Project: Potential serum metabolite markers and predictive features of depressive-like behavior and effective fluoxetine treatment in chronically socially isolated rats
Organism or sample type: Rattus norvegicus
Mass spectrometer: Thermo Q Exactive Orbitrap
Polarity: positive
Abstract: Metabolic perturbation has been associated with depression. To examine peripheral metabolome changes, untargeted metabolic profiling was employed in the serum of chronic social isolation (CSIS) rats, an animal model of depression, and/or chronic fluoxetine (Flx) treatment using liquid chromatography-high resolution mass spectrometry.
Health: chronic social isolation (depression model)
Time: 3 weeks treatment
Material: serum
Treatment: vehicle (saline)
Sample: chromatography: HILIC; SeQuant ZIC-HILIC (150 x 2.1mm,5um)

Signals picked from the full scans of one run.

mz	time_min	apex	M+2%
83.069	30.70	7.4e4	-
83.081	30.70	3.0e4	-
108.068	30.94	3.7e5	-
76.039	30.94	3.2e4	-
146.980	30.99	9.0e5	-
88.039	30.99	6.9e5	-
342.336	30.99	4.9e5	-
74.096	30.99	4.6e5	-
105.110	30.99	1.6e5	-
390.336	30.99	1.4e5	-
118.122	30.99	1.2e5	-
72.081	30.99	1.2e5	-
367.339	30.99	7.5e4	-
371.371	30.99	6.1e4	-
94.065	30.99	4.2e4	-
79.990	30.99	3.9e4	-
82.053	30.99	3.8e4	-
87.100	30.99	3.6e4	-
146.117	30.99	2.6e4	-
340.320	30.99	2.4e4	-
129.138	30.99	2.2e4	-
95.057	30.99	2.0e4	-
114.128	30.99	2.0e4	-
83.058	31.17	4.2e5	-
82.048	31.17	2.5e5	-
88.039	31.23	5.3e5	-
83.080	31.35	3.6e4	-
83.080	31.47	2.5e4	-
100.072	31.47	2.3e4	-
104.107	31.59	8.3e5	-
118.086	31.65	6.3e5	-
84.057	31.65	4.5e5	-
86.060	31.65	2.4e5	-
88.039	31.82	7.9e5	-
118.086	31.82	7.9e5	-
116.070	31.82	6.2e5	-
74.096	31.82	5.0e5	-
130.086	31.82	4.9e5	-
108.068	31.82	3.5e5	-
118.122	31.82	1.4e5	-
